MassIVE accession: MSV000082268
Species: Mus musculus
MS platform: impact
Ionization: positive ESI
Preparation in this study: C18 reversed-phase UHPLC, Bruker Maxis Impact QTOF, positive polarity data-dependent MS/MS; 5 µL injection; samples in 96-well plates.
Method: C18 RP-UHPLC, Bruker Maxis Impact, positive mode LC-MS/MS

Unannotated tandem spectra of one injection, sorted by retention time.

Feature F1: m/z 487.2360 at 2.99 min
1. 70.065 (4%)
2. 91.053 (4%)
3. 101.070 (3%)
4. 115.085 (4%)
5. 119.047 (9%)
6. 120.079 (6%)
7. 129.100 (14%)
8. 136.074 (100%)
9. 137.077 (10%)
10. 147.042 (10%)
11. 165.052 (5%)
12. 181.095 (13%)
13. 182.079 (6%)
14. 198.121 (5%)
15. 226.115 (11%)
16. 239.146 (6%)
17. 240.131 (8%)
18. 245.125 (3%)
19. 247.104 (4%)
20. 258.157 (3%)
21. 292.125 (12%)
22. 293.110 (7%)
23. 310.136 (3%)
24. 369.188 (4%)
25. 387.198 (4%)
26. 390.161 (11%)
27. 404.223 (5%)
28. 407.186 (11%)

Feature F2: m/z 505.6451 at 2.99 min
1. 70.065 (16%)
2. 84.044 (14%)
3. 84.080 (25%)
4. 86.096 (26%)
5. 102.054 (8%)
6. 115.085 (23%)
7. 120.078 (8%)
8. 129.100 (100%)
9. 130.048 (12%)
10. 136.073 (28%)
11. 148.058 (24%)
12. 169.131 (8%)
13. 175.115 (8%)
14. 198.121 (17%)
15. 216.095 (13%)
16. 216.132 (13%)
17. 226.115 (39%)
18. 240.131 (8%)
19. 243.139 (9%)
20. 253.163 (41%)
21. 261.139 (10%)
22. 270.187 (14%)
23. 383.199 (13%)
24. 400.225 (26%)
25. 400.295 (11%)
26. 425.245 (9%)
27. 465.811 (13%)
28. 501.345 (9%)

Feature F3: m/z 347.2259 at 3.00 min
1. 70.065 (17%)
2. 84.044 (15%)
3. 84.080 (49%)
4. 86.096 (28%)
5. 112.085 (8%)
6. 115.085 (12%)
7. 129.100 (100%)
8. 130.103 (8%)
9. 132.100 (11%)
10. 136.074 (45%)
11. 138.125 (10%)
12. 183.146 (10%)
13. 185.101 (15%)
14. 193.131 (12%)
15. 197.126 (7%)
16. 205.131 (5%)
17. 210.157 (10%)
18. 211.141 (10%)
19. 225.167 (23%)
20. 228.167 (5%)
21. 242.185 (7%)
22. 247.140 (5%)
23. 253.162 (87%)
24. 254.164 (13%)
25. 257.125 (7%)
26. 270.189 (27%)
27. 271.190 (5%)
28. 292.161 (6%)

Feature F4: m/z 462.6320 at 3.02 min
1. 70.065 (12%)
2. 84.080 (32%)
3. 86.096 (18%)
4. 115.085 (14%)
5. 129.100 (100%)
6. 130.103 (8%)
7. 132.100 (11%)
8. 136.074 (31%)
9. 185.100 (8%)
10. 193.131 (12%)
11. 197.125 (8%)
12. 210.157 (7%)
13. 225.168 (13%)
14. 226.116 (10%)
15. 242.147 (7%)
16. 242.183 (8%)
17. 243.131 (8%)
18. 253.163 (71%)
19. 254.164 (11%)
20. 270.189 (25%)
21. 292.162 (11%)
22. 320.233 (9%)
23. 340.182 (23%)
24. 376.248 (8%)
25. 392.759 (7%)
26. 398.282 (8%)
27. 400.298 (23%)
28. 401.763 (9%)

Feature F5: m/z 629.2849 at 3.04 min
1. 86.096 (10%)
2. 87.054 (16%)
3. 136.074 (52%)
4. 143.116 (87%)
5. 144.119 (7%)
6. 171.110 (64%)
7. 172.113 (6%)
8. 182.079 (8%)
9. 228.131 (9%)
10. 233.088 (20%)
11. 240.130 (8%)
12. 250.115 (83%)
13. 251.118 (12%)
14. 261.082 (7%)
15. 261.156 (12%)
16. 278.109 (22%)
17. 285.152 (100%)
18. 286.154 (15%)
19. 289.151 (6%)
20. 345.140 (27%)
21. 346.145 (6%)
22. 403.192 (12%)
23. 420.219 (19%)
24. 442.155 (9%)
25. 448.213 (14%)
26. 459.181 (7%)
27. 566.254 (6%)
28. 612.262 (6%)

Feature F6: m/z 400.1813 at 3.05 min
1. 70.065 (7%)
2. 72.080 (5%)
3. 84.080 (21%)
4. 103.053 (5%)
5. 104.052 (4%)
6. 110.069 (13%)
7. 119.047 (4%)
8. 120.079 (28%)
9. 129.100 (92%)
10. 130.103 (5%)
11. 136.074 (100%)
12. 137.077 (7%)
13. 155.090 (5%)
14. 157.096 (3%)
15. 166.083 (5%)
16. 175.087 (3%)
17. 186.123 (5%)
18. 201.083 (3%)
19. 207.110 (16%)
20. 213.119 (3%)
21. 216.130 (7%)
22. 226.151 (12%)
23. 231.121 (10%)
24. 240.130 (5%)
25. 266.155 (6%)
26. 297.186 (3%)
27. 310.171 (8%)
28. 315.196 (3%)

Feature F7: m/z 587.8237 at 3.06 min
1. 84.044 (28%)
2. 86.096 (64%)
3. 102.054 (47%)
4. 110.070 (53%)
5. 115.085 (34%)
6. 212.089 (31%)
7. 226.079 (28%)
8. 226.115 (79%)
9. 229.115 (37%)
10. 231.121 (69%)
11. 244.089 (41%)
12. 251.152 (37%)
13. 294.141 (33%)
14. 355.157 (88%)
15. 382.251 (31%)
16. 422.258 (47%)
17. 431.924 (52%)
18. 454.223 (29%)
19. 463.940 (31%)
20. 488.794 (45%)
21. 491.314 (41%)
22. 506.960 (42%)
23. 519.307 (100%)
24. 549.638 (96%)
25. 549.973 (94%)
26. 550.307 (54%)
27. 582.661 (38%)
28. 582.995 (37%)

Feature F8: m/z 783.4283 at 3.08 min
1. 226.115 (18%)
2. 228.131 (15%)
3. 229.115 (18%)
4. 244.089 (26%)
5. 246.141 (25%)
6. 355.156 (32%)
7. 357.172 (16%)
8. 454.223 (17%)
9. 519.309 (26%)
10. 549.639 (44%)
11. 549.973 (43%)
12. 550.306 (19%)
13. 582.661 (23%)
14. 582.996 (23%)
15. 646.880 (63%)
16. 647.381 (45%)
17. 647.881 (17%)
18. 701.383 (22%)
19. 701.716 (25%)
20. 702.052 (15%)
21. 739.727 (32%)
22. 740.061 (30%)
23. 740.396 (19%)
24. 759.434 (19%)
25. 777.419 (26%)
26. 777.754 (29%)
27. 778.088 (22%)
28. 783.428 (100%)

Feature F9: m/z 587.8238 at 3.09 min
1. 84.044 (30%)
2. 86.096 (57%)
3. 102.054 (47%)
4. 110.070 (53%)
5. 115.085 (33%)
6. 212.090 (29%)
7. 226.116 (82%)
8. 228.131 (30%)
9. 229.115 (32%)
10. 231.121 (68%)
11. 244.089 (41%)
12. 251.153 (34%)
13. 294.140 (33%)
14. 355.157 (86%)
15. 382.251 (29%)
16. 422.258 (46%)
17. 431.924 (47%)
18. 454.224 (29%)
19. 463.940 (31%)
20. 488.795 (42%)
21. 491.314 (41%)
22. 506.960 (39%)
23. 519.308 (100%)
24. 549.638 (88%)
25. 549.973 (87%)
26. 550.307 (46%)
27. 582.660 (34%)
28. 582.995 (35%)

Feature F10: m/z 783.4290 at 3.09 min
1. 226.116 (18%)
2. 229.115 (20%)
3. 244.090 (28%)
4. 246.141 (27%)
5. 355.157 (34%)
6. 454.223 (19%)
7. 519.308 (27%)
8. 549.640 (45%)
9. 549.974 (40%)
10. 550.308 (21%)
11. 582.662 (24%)
12. 582.995 (27%)
13. 583.330 (16%)
14. 632.883 (15%)
15. 646.880 (69%)
16. 647.381 (50%)
17. 647.882 (18%)
18. 701.384 (19%)
19. 701.717 (23%)
20. 702.051 (15%)
21. 739.727 (32%)
22. 740.062 (32%)
23. 740.393 (20%)
24. 759.433 (21%)
25. 777.420 (25%)
26. 777.755 (30%)
27. 778.089 (21%)
28. 783.429 (100%)

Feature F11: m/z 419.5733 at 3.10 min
1. 70.065 (11%)
2. 84.080 (8%)
3. 86.096 (14%)
4. 110.070 (64%)
5. 129.101 (16%)
6. 132.100 (8%)
7. 136.075 (9%)
8. 169.131 (22%)
9. 185.101 (12%)
10. 197.127 (7%)
11. 199.105 (8%)
12. 211.145 (7%)
13. 221.100 (11%)
14. 227.100 (9%)
15. 235.116 (6%)
16. 249.094 (6%)
17. 253.163 (100%)
18. 254.164 (13%)
19. 267.104 (9%)
20. 270.189 (50%)
21. 271.191 (6%)
22. 341.263 (17%)
23. 355.207 (6%)
24. 356.141 (7%)
25. 368.272 (9%)
26. 369.257 (16%)
27. 378.138 (9%)
28. 412.297 (24%)

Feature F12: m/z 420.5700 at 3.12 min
1. 70.065 (15%)
2. 84.080 (13%)
3. 86.095 (16%)
4. 110.070 (62%)
5. 112.086 (6%)
6. 120.079 (10%)
7. 129.101 (28%)
8. 132.100 (9%)
9. 136.074 (16%)
10. 169.131 (21%)
11. 185.100 (12%)
12. 197.125 (9%)
13. 199.105 (10%)
14. 211.144 (7%)
15. 221.100 (10%)
16. 227.101 (9%)
17. 253.162 (100%)
18. 254.166 (13%)
19. 267.105 (9%)
20. 270.188 (46%)
21. 271.191 (7%)
22. 341.261 (21%)
23. 356.142 (8%)
24. 368.272 (9%)
25. 369.256 (17%)
26. 378.134 (7%)
27. 396.147 (6%)
28. 412.298 (23%)

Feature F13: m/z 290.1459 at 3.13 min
1. 130.063 (4%)
2. 132.079 (16%)
3. 142.063 (5%)
4. 143.070 (7%)
5. 144.041 (3%)
6. 158.092 (4%)
7. 159.089 (27%)
8. 160.073 (100%)
9. 161.077 (9%)
10. 170.058 (13%)
11. 202.083 (85%)
12. 203.086 (10%)
13. 219.109 (5%)

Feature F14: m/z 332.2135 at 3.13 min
1. 60.046 (4%)
2. 84.080 (4%)
3. 86.096 (100%)
4. 87.098 (3%)
5. 110.069 (3%)
6. 112.086 (3%)
7. 120.080 (5%)
8. 125.106 (8%)
9. 126.089 (3%)
10. 127.120 (4%)
11. 128.104 (3%)
12. 129.098 (4%)
13. 130.065 (5%)
14. 132.100 (75%)
15. 133.104 (5%)
16. 136.072 (4%)
17. 138.089 (3%)
18. 142.062 (3%)
19. 155.116 (8%)
20. 159.090 (9%)
21. 170.057 (8%)
22. 172.094 (4%)
23. 173.126 (64%)
24. 174.129 (8%)
25. 183.110 (6%)
26. 201.121 (15%)
27. 219.131 (66%)
28. 220.133 (5%)

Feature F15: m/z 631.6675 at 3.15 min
1. 70.065 (12%)
2. 86.096 (7%)
3. 129.100 (48%)
4. 136.074 (50%)
5. 141.101 (7%)
6. 147.075 (11%)
7. 169.095 (8%)
8. 183.147 (20%)
9. 200.137 (15%)
10. 211.142 (25%)
11. 233.126 (100%)
12. 234.128 (15%)
13. 240.132 (10%)
14. 261.120 (78%)
15. 262.123 (12%)
16. 299.136 (8%)
17. 315.162 (7%)
18. 374.203 (8%)
19. 424.182 (36%)
20. 425.186 (10%)
21. 448.746 (19%)
22. 449.247 (10%)
23. 495.218 (17%)
24. 506.937 (9%)
25. 507.270 (8%)
26. 593.973 (7%)
27. 623.311 (8%)
28. 631.667 (9%)

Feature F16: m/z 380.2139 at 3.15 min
1. 86.096 (28%)
2. 119.048 (8%)
3. 136.074 (100%)
4. 137.058 (32%)
5. 138.062 (3%)
6. 147.042 (9%)
7. 157.131 (18%)
8. 179.068 (62%)
9. 180.071 (6%)
10. 185.126 (6%)
11. 196.094 (94%)
12. 197.098 (10%)
13. 207.110 (7%)
14. 267.131 (12%)

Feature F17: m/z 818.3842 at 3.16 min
1. 120.079 (5%)
2. 169.131 (14%)
3. 197.126 (16%)
4. 217.131 (12%)
5. 221.126 (3%)
6. 245.125 (17%)
7. 249.107 (16%)
8. 326.167 (29%)
9. 327.170 (5%)
10. 328.163 (4%)
11. 346.172 (12%)
12. 378.162 (3%)
13. 396.172 (8%)
14. 423.219 (6%)
15. 457.203 (6%)
16. 475.214 (13%)
17. 476.216 (3%)
18. 493.224 (85%)
19. 494.227 (23%)
20. 495.229 (4%)
21. 542.291 (4%)
22. 570.286 (8%)
23. 604.254 (3%)
24. 622.265 (14%)
25. 623.268 (5%)
26. 671.333 (8%)
27. 800.374 (4%)
28. 818.384 (100%)

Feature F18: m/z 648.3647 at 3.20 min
1. 105.067 (21%)
2. 173.130 (14%)
3. 181.063 (12%)
4. 187.146 (7%)
5. 188.105 (9%)
6. 198.089 (7%)
7. 199.074 (13%)
8. 201.126 (17%)
9. 215.142 (18%)
10. 216.101 (100%)
11. 217.103 (10%)
12. 233.152 (36%)
13. 268.096 (14%)
14. 284.164 (8%)
15. 285.123 (91%)
16. 286.114 (13%)
17. 302.175 (17%)
18. 303.134 (75%)
19. 304.136 (10%)
20. 370.213 (11%)
21. 388.224 (8%)
22. 398.208 (30%)
23. 415.260 (12%)
24. 416.219 (12%)
25. 499.258 (10%)
26. 517.269 (15%)
27. 630.353 (8%)
28. 648.363 (10%)

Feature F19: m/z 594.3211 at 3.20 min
1. 86.098 (8%)
2. 129.104 (8%)
3. 136.077 (100%)
4. 137.080 (9%)
5. 148.062 (5%)
6. 171.115 (7%)
7. 187.109 (2%)
8. 193.099 (5%)
9. 221.095 (5%)
10. 233.131 (3%)
11. 249.163 (12%)
12. 261.147 (20%)
13. 262.149 (3%)
14. 277.158 (5%)
15. 306.184 (3%)
16. 334.181 (29%)
17. 335.183 (5%)
18. 419.271 (5%)
19. 424.208 (2%)
20. 447.266 (3%)
21. 594.321 (4%)

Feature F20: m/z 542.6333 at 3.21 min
1. 84.046 (52%)
2. 84.082 (24%)
3. 86.098 (90%)
4. 101.072 (44%)
5. 110.073 (37%)
6. 120.082 (20%)
7. 129.104 (100%)
8. 131.119 (55%)
9. 132.103 (88%)
10. 173.131 (37%)
11. 197.131 (28%)
12. 201.126 (20%)
13. 214.157 (22%)
14. 217.136 (53%)
15. 219.137 (74%)
16. 226.121 (31%)
17. 235.122 (22%)
18. 242.152 (54%)
19. 244.132 (21%)
20. 245.131 (45%)
21. 316.169 (34%)
22. 357.217 (24%)
23. 476.280 (42%)
24. 476.782 (26%)
25. 494.278 (25%)
26. 525.796 (23%)
27. 526.299 (21%)
28. 534.310 (20%)

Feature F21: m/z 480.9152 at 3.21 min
1. 70.067 (14%)
2. 84.047 (16%)
3. 84.082 (19%)
4. 86.098 (21%)
5. 101.073 (7%)
6. 102.056 (9%)
7. 110.073 (36%)
8. 120.082 (34%)
9. 129.104 (100%)
10. 130.051 (25%)
11. 136.077 (37%)
12. 147.078 (10%)
13. 169.137 (7%)
14. 181.063 (14%)
15. 197.130 (8%)
16. 199.111 (8%)
17. 217.085 (31%)
18. 217.137 (21%)
19. 226.157 (11%)
20. 227.105 (7%)
21. 231.126 (9%)
22. 235.122 (9%)
23. 245.080 (18%)
24. 245.130 (10%)
25. 294.184 (7%)
26. 355.246 (8%)
27. 428.303 (11%)
28. 456.299 (8%)

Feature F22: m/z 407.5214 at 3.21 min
1. 70.067 (21%)
2. 72.083 (6%)
3. 84.047 (18%)
4. 84.082 (37%)
5. 86.098 (38%)
6. 110.072 (16%)
7. 112.087 (8%)
8. 115.088 (15%)
9. 120.082 (24%)
10. 129.104 (100%)
11. 130.107 (9%)
12. 132.104 (12%)
13. 136.077 (41%)
14. 137.079 (6%)
15. 138.129 (7%)
16. 169.136 (6%)
17. 183.152 (7%)
18. 193.135 (10%)
19. 196.147 (15%)
20. 197.131 (25%)
21. 214.158 (6%)
22. 224.142 (6%)
23. 225.174 (13%)
24. 253.170 (26%)
25. 270.195 (8%)
26. 292.170 (8%)
27. 340.194 (6%)
28. 384.209 (7%)

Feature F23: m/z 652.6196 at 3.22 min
1. 70.067 (16%)
2. 84.046 (12%)
3. 105.067 (14%)
4. 115.088 (11%)
5. 129.104 (39%)
6. 130.052 (94%)
7. 147.078 (100%)
8. 169.136 (14%)
9. 183.152 (17%)
10. 198.127 (18%)
11. 216.101 (38%)
12. 216.138 (30%)
13. 226.122 (44%)
14. 233.132 (11%)
15. 303.134 (14%)
16. 354.219 (33%)
17. 370.724 (17%)
18. 425.258 (26%)
19. 480.228 (15%)
20. 497.255 (16%)
21. 512.290 (13%)
22. 524.327 (19%)
23. 530.301 (38%)
24. 627.357 (15%)
25. 632.384 (22%)
26. 632.885 (15%)
27. 643.387 (44%)
28. 644.391 (15%)

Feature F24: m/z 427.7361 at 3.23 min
1. 84.046 (11%)
2. 86.098 (8%)
3. 101.072 (6%)
4. 112.088 (12%)
5. 115.088 (5%)
6. 119.051 (7%)
7. 120.082 (37%)
8. 132.104 (13%)
9. 136.078 (100%)
10. 137.081 (10%)
11. 140.084 (6%)
12. 157.111 (31%)
13. 174.137 (7%)
14. 197.132 (11%)
15. 226.122 (5%)
16. 231.116 (5%)
17. 240.149 (27%)
18. 242.153 (7%)
19. 243.138 (7%)
20. 257.175 (28%)
21. 258.178 (4%)
22. 268.144 (15%)
23. 285.171 (50%)
24. 286.173 (7%)
25. 387.220 (10%)
26. 404.247 (65%)
27. 405.249 (14%)
28. 415.216 (4%)

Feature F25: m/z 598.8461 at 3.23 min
1. 70.067 (16%)
2. 84.046 (13%)
3. 84.082 (10%)
4. 129.104 (100%)
5. 130.052 (86%)
6. 147.078 (79%)
7. 169.136 (20%)
8. 183.152 (19%)
9. 197.131 (13%)
10. 198.127 (21%)
11. 211.147 (12%)
12. 216.137 (57%)
13. 226.122 (39%)
14. 233.132 (13%)
15. 256.169 (15%)
16. 297.196 (26%)
17. 315.207 (38%)
18. 354.219 (25%)
19. 356.199 (10%)
20. 369.255 (17%)
21. 400.299 (9%)
22. 425.259 (23%)
23. 428.293 (29%)
24. 480.228 (13%)
25. 497.254 (18%)
26. 524.327 (19%)
27. 525.339 (16%)
28. 574.372 (11%)

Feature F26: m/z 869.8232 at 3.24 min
1. 129.104 (16%)
2. 147.078 (7%)
3. 198.127 (5%)
4. 216.101 (16%)
5. 216.137 (13%)
6. 226.122 (16%)
7. 303.134 (7%)
8. 354.219 (20%)
9. 357.218 (7%)
10. 425.257 (11%)
11. 431.232 (6%)
12. 512.291 (6%)
13. 524.327 (13%)
14. 530.301 (21%)
15. 531.304 (6%)
16. 622.818 (6%)
17. 632.384 (26%)
18. 632.886 (19%)
19. 633.387 (7%)
20. 643.387 (22%)
21. 644.390 (7%)
22. 667.922 (6%)
23. 681.919 (27%)
24. 682.420 (21%)
25. 682.922 (9%)
26. 839.511 (21%)
27. 840.515 (9%)
28. 869.823 (100%)

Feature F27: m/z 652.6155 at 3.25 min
1. 70.067 (20%)
2. 84.046 (13%)
3. 105.067 (14%)
4. 129.103 (48%)
5. 130.051 (95%)
6. 147.077 (100%)
7. 169.135 (36%)
8. 183.151 (18%)
9. 197.130 (24%)
10. 198.127 (19%)
11. 216.100 (38%)
12. 216.136 (35%)
13. 226.121 (50%)
14. 303.132 (14%)
15. 354.217 (37%)
16. 370.722 (16%)
17. 425.256 (26%)
18. 431.229 (13%)
19. 480.225 (15%)
20. 497.251 (15%)
21. 512.288 (14%)
22. 524.324 (19%)
23. 530.299 (38%)
24. 627.351 (16%)
25. 632.379 (18%)
26. 632.881 (14%)
27. 643.383 (39%)
28. 644.385 (15%)

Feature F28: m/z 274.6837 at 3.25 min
1. 70.067 (23%)
2. 86.098 (100%)
3. 95.062 (9%)
4. 97.077 (9%)
5. 98.061 (8%)
6. 112.088 (37%)
7. 115.088 (20%)
8. 116.072 (18%)
9. 120.082 (47%)
10. 130.098 (9%)
11. 131.119 (7%)
12. 140.082 (7%)
13. 143.082 (9%)
14. 156.114 (11%)
15. 158.094 (29%)
16. 175.120 (86%)
17. 176.124 (10%)
18. 183.150 (8%)
19. 185.104 (28%)
20. 194.118 (14%)
21. 200.108 (8%)
22. 211.145 (12%)
23. 246.114 (11%)
24. 253.168 (55%)
25. 262.157 (16%)
26. 263.143 (18%)
27. 270.195 (7%)
28. 271.181 (8%)

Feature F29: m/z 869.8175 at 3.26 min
1. 129.103 (31%)
2. 147.077 (18%)
3. 198.125 (10%)
4. 216.100 (32%)
5. 216.136 (29%)
6. 226.120 (28%)
7. 303.132 (12%)
8. 337.190 (9%)
9. 354.216 (36%)
10. 357.217 (11%)
11. 425.255 (19%)
12. 431.229 (10%)
13. 517.244 (13%)
14. 518.250 (14%)
15. 524.324 (21%)
16. 530.298 (35%)
17. 531.299 (10%)
18. 632.379 (39%)
19. 632.882 (27%)
20. 633.382 (12%)
21. 643.384 (38%)
22. 644.385 (11%)
23. 681.914 (40%)
24. 682.416 (31%)
25. 682.919 (13%)
26. 839.506 (28%)
27. 840.508 (16%)
28. 869.816 (100%)

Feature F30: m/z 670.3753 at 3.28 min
1. 70.067 (30%)
2. 84.046 (32%)
3. 101.072 (33%)
4. 105.067 (25%)
5. 129.103 (75%)
6. 183.151 (24%)
7. 198.126 (31%)
8. 200.105 (98%)
9. 201.089 (100%)
10. 216.100 (70%)
11. 216.136 (58%)
12. 218.115 (46%)
13. 226.121 (82%)
14. 303.132 (29%)
15. 354.217 (67%)
16. 370.722 (41%)
17. 425.256 (48%)
18. 431.229 (22%)
19. 480.225 (24%)
20. 497.252 (26%)
21. 512.287 (26%)
22. 524.323 (38%)
23. 530.298 (76%)
24. 627.351 (28%)
25. 632.380 (45%)
26. 632.882 (34%)
27. 643.383 (84%)
28. 644.386 (27%)
